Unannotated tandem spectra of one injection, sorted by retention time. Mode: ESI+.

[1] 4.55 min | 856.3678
- Vs > 60 %: 552.1769
- S 25–60 %: 553.1768
- M 5–25 %: 180.1018	305.1906	554.1851	555.1743	595.3526	596.3510	597.3491
- W ≤ 5 %: 306.1967	539.2958	553.6580	596.1376	622.0317	640.6415	644.0130

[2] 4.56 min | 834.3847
- Vs > 60 %: 180.1031
- S 25–60 %: 530.1959
- M 5–25 %: 181.1062	305.1870	531.1993
- W ≤ 5 %: 306.1883

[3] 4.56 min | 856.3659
- Vs > 60 %: 552.1766
- M 5–25 %: 180.1032	305.1903	553.1782	554.1791

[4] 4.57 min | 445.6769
- Vs > 60 %: 430.3335
- S 25–60 %: 428.3195
- M 5–25 %: 431.3330
- W ≤ 5 %: 181.1051	443.2467

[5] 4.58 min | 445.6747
- Vs > 60 %: 430.3318
- M 5–25 %: 168.1033	180.1086	332.2253	411.2911	428.3209	431.3347
- W ≤ 5 %: 181.1042	278.9385

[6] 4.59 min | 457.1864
- Vs > 60 %: 180.1039
- M 5–25 %: 164.0726	181.1039	241.0534	241.1010	335.1578	348.2074	367.2224	411.1119	455.3394

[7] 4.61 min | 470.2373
- Vs > 60 %: 345.1436
- S 25–60 %: 346.1499
- M 5–25 %: 95.0511	180.1039	285.1540	313.8946
- W ≤ 5 %: 126.0927	162.9690	175.1476	266.1178	325.1591	411.2271

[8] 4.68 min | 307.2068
- Vs > 60 %: 122.0976
- S 25–60 %: 182.1193
- M 5–25 %: 83.0866	108.0804	123.1031	136.1131	164.1074	180.1021	247.1807
- W ≤ 5 %: 120.0811	126.0944	147.0776

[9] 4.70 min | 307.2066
- Vs > 60 %: 122.0981
- S 25–60 %: 182.1179
- M 5–25 %: 83.0864	108.0808	109.0900	123.1017	126.0922	136.1133	164.1084	183.1213
- W ≤ 5 %: 180.1025

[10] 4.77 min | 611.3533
- Vs > 60 %: 180.1036
- M 5–25 %: 80.0555	89.0599	124.0776	133.0856	144.0799	177.1116	181.1051	303.1706	319.1731
- W ≤ 5 %: 304.1746	345.1758	347.1635

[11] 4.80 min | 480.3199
- Vs > 60 %: 382.3473
- S 25–60 %: 380.3372	383.3456
- M 5–25 %: 168.1024	180.1016	184.0750	285.1996	381.3355	384.3581	398.3488	400.3596	480.3148
- W ≤ 5 %: 110.0733	267.0738	355.0354	380.8254	477.2415

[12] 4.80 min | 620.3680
- Vs > 60 %: 540.0058
- S 25–60 %: 477.9895	558.0154
- M 5–25 %: 289.9460	353.9561	393.9724	413.9796	415.9742	455.9873	475.9926	541.0085
- W ≤ 5 %: 331.9550	457.9865	478.9819	559.0182

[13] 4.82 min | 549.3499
- Vs > 60 %: 299.1762	300.1837
- S 25–60 %: 425.2676	549.3453
- M 5–25 %: 133.0882	301.1880	424.2619	426.2770
- W ≤ 5 %: 302.1925	427.2769

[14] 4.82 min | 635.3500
- Vs > 60 %: 331.1643
- S 25–60 %: 202.0858
- M 5–25 %: 148.0773	180.1032	206.0807	327.1686	329.1516	332.1668	635.3442
- W ≤ 5 %: 80.0535	310.2815	328.1732	504.2213

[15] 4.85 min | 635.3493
- Vs > 60 %: 331.1634
- M 5–25 %: 148.0749	180.1022	202.0844	327.1660	329.1493	332.1655	635.3436
- W ≤ 5 %: 343.1657

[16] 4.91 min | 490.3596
- Vs > 60 %: 430.3317
- S 25–60 %: 273.2214	412.3215
- M 5–25 %: 108.0906	121.0662	135.1164	161.1341	163.1134	165.0529	165.0921	165.1247	168.1055	169.1241	178.1231	180.1040	238.0739	249.8922	255.2113	274.2285	285.2227	317.1558	383.2990	384.2998	385.3031	413.3208	431.3419	472.3449
- W ≤ 5 %: 223.1079	473.3417

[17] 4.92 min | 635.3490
- Vs > 60 %: 331.1646
- M 5–25 %: 133.0889	146.0938	148.0748	180.1030	202.0856	204.0636	327.1689	328.1703	329.1477	332.1681	635.3442
- W ≤ 5 %: 102.0693	277.0973	633.2969

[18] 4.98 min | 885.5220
- Vs > 60 %: 885.5132
- M 5–25 %: 593.3342	594.3376	596.3451	617.3220	760.4311	883.4907
- W ≤ 5 %: 226.9525	578.2525	595.3434	761.4709

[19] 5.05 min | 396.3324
- Vs > 60 %: 98.0975
- M 5–25 %: 112.9945	119.0868	126.0912	145.1060	385.3310

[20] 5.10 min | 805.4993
- Vs > 60 %: 513.3067
- S 25–60 %: 180.1033	209.1317	305.1852	501.3077	514.3095
- M 5–25 %: 148.1126	165.1378	181.1047	293.1881	306.1906	388.2167	502.3179	515.3114
- W ≤ 5 %: 180.0736	534.8085

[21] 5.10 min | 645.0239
- Vs > 60 %: 180.1044	305.1868
- S 25–60 %: 306.1895	527.3272
- M 5–25 %: 181.1058	206.1396	433.0220	522.1783	579.6838	595.3486	605.4323	627.3363	642.2964	642.9842	643.3522

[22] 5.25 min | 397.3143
- Vs > 60 %: 98.0972
- S 25–60 %: 107.0877	126.1260	196.0964	198.1105	255.2134	277.1263

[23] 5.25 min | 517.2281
- Vs > 60 %: 517.2206
- S 25–60 %: 142.9400
- M 5–25 %: 144.9420	226.9535	357.2885	382.3354	396.3486

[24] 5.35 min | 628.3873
- Vs > 60 %: 210.1127
- S 25–60 %: 192.1034	335.1963
- M 5–25 %: 211.1147	625.0323
- W ≤ 5 %: 193.1060	336.2011

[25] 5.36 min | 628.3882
- Vs > 60 %: 210.1131
- S 25–60 %: 192.1021	335.1985
- M 5–25 %: 180.1056	193.1056	211.1162	336.1982	462.2072
- W ≤ 5 %: 444.1887	625.0258

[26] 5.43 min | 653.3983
- Vs > 60 %: 236.1294
- S 25–60 %: 361.2163	362.2158
- M 5–25 %: 195.1246	595.3470	622.0310
- W ≤ 5 %: 237.1323

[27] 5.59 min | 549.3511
- Vs > 60 %: 180.1026
- S 25–60 %: 257.1671
- M 5–25 %: 134.0979	181.1059	258.1691
- W ≤ 5 %: 126.0932

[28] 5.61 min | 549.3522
- Vs > 60 %: 180.1032
- S 25–60 %: 134.0988	257.1646
- M 5–25 %: 132.0805	181.1046	258.1693	547.3403
- W ≤ 5 %: 245.1596

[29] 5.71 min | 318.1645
- Vs > 60 %: 180.1025
- S 25–60 %: 206.0494
- M 5–25 %: 181.1064	224.0617	242.0706

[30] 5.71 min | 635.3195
- Vs > 60 %: 349.1453	367.1542	510.2301
- S 25–60 %: 331.1355	456.2194	635.3108
- M 5–25 %: 180.1026	332.1353	350.1471	368.1568	369.1540	385.1466	386.1439	403.1500	457.2202	511.2306
- W ≤ 5 %: 361.1428	365.1407	379.1598	512.2307

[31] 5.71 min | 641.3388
- Vs > 60 %: 224.0667	337.1518
- S 25–60 %: 349.1465	621.3240
- M 5–25 %: 180.1006	212.0705	225.0733	315.1707	335.1336	338.1544	350.1586	353.1450	355.1569	476.7354	496.2444	497.2373	514.2526	515.2532	622.3200
- W ≤ 5 %: 242.0837	271.0760	351.1582	365.1440	371.1360	623.3414	639.3181

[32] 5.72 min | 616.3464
- Vs > 60 %: 315.1686
- S 25–60 %: 180.1030	327.1686
- M 5–25 %: 202.0847	305.1852	316.1711	328.1709
- W ≤ 5 %: 181.1072

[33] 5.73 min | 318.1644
- Vs > 60 %: 180.1030
- S 25–60 %: 224.0614
- M 5–25 %: 138.0922	181.1060	206.0491	242.0721
- W ≤ 5 %: 126.0927

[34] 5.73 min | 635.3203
- Vs > 60 %: 349.1434	367.1552	510.2281
- S 25–60 %: 331.1339	456.2193	635.3129
- M 5–25 %: 180.1032	332.1352	350.1510	368.1584	385.1403	403.1609	457.2170	511.2288
- W ≤ 5 %: 512.2370

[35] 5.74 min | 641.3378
- Vs > 60 %: 224.0668	337.1511	641.3296
- S 25–60 %: 315.1721	338.1550	349.1480	355.1620	514.2479	621.3198
- M 5–25 %: 109.0678	142.9465	180.1020	202.0854	212.0649	225.0732	226.9660	333.1612	342.1774	350.1603	367.1570	370.1541	486.0238	487.6859	496.2459	512.2316	515.2645	516.2466	532.2152	602.3221	622.3231	623.3191	638.2852	639.3072

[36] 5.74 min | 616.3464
- Vs > 60 %: 315.1688
- S 25–60 %: 327.1690
- M 5–25 %: 180.1033	202.0860	305.1880	316.1732	328.1736

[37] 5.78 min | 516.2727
- Vs > 60 %: 465.2558
- S 25–60 %: 466.2589
- M 5–25 %: 262.2545	335.8541	413.2358	429.2294	430.2373	447.2383	449.2524	467.2578	493.2467
- W ≤ 5 %: 445.2390

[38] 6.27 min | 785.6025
- Vs > 60 %: 357.2804
- S 25–60 %: 358.2835
- M 5–25 %: 339.2698

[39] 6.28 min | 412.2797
- Vs > 60 %: 357.2787
- S 25–60 %: 358.2833
- M 5–25 %: 95.0846	107.0876	109.1023	119.0837	163.1516	195.1372	201.1602	215.1828	239.1780	247.1669	261.1898	321.2606	359.2853	395.2309
- W ≤ 5 %: 149.1355	161.1322	222.1593	229.1609	249.1889	301.2148

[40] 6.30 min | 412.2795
- Vs > 60 %: 357.2807
- S 25–60 %: 358.2828
- M 5–25 %: 121.1001	147.1152	161.1349	215.1789	249.1880	339.2664	359.2859	395.2310
- W ≤ 5 %: 175.1511	321.2663

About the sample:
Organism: Homo sapiens
Acquired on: maXis
Study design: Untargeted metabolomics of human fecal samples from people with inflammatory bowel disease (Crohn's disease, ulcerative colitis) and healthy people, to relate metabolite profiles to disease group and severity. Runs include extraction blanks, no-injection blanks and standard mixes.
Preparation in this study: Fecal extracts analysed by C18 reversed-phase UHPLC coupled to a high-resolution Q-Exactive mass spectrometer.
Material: feces
Clinical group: Crohn's disease
Data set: IBD Severity Part 2 Human Samples
MassIVE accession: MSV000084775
